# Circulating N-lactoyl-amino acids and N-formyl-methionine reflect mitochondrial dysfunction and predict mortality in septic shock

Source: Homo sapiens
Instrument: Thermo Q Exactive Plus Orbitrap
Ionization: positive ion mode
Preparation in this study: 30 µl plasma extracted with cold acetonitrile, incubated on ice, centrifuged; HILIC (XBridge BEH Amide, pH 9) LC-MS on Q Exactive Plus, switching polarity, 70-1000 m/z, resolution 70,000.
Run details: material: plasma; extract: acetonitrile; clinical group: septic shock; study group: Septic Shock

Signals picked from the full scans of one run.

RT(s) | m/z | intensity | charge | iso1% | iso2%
313 | 147.044 | 3.3e5 | - | - | -
313 | 297.118 | 3.2e5 | - | - | -
313 | 431.166 | 2.9e5 | - | - | -
313 | 390.137 | 2.9e5 | - | - | -
313 | 524.133 | 2.5e5 | - | - | -
313 | 209.117 | 2.1e5 | - | - | -
313 | 508.172 | 2.0e5 | - | - | -
313 | 224.059 | 2.0e5 | - | - | -
313 | 203.102 | 1.9e5 | - | - | -
313 | 323.100 | 1.7e5 | - | - | -
313 | 399.126 | 1.7e5 | - | - | -
313 | 95.049 | 1.6e5 | - | - | -
313 | 218.139 | 1.6e5 | - | - | -
313 | 337.064 | 1.6e5 | - | - | -
313 | 124.039 | 1.6e5 | - | - | -
313 | 188.070 | 1.3e5 | - | - | -
313 | 423.147 | 1.1e5 | - | - | -
313 | 280.115 | 8.6e4 | - | - | -
314 | 164.092 | 1.1e6 | - | - | -
314 | 223.081 | 1.1e6 | 1 | 8 | 12
314 | 112.051 | 9.9e5 | - | - | -
314 | 343.063 | 8.6e5 | - | - | -
314 | 240.108 | 7.5e5 | - | - | -
314 | 283.140 | 5.9e5 | - | - | -
314 | 230.096 | 5.2e5 | - | - | -
314 | 187.060 | 4.4e5 | - | - | -
314 | 260.059 | 3.9e5 | - | - | -
314 | 169.049 | 3.0e5 | - | - | -
314 | 147.113 | 2.7e5 | - | - | -
314 | 276.070 | 2.4e5 | - | - | -
314 | 188.092 | 2.4e5 | - | - | -
314 | 122.027 | 2.3e5 | - | - | -
314 | 228.085 | 1.7e5 | - | - | -
314 | 287.069 | 1.6e5 | - | - | -
314 | 139.039 | 1.5e5 | - | - | -
314 | 238.074 | 1.5e5 | - | - | -
314 | 254.100 | 1.3e5 | - | - | -
314 | 306.106 | 1.3e5 | - | - | -
314 | 208.064 | 1.2e5 | - | - | -
314 | 450.127 | 1.1e5 | - | - | -
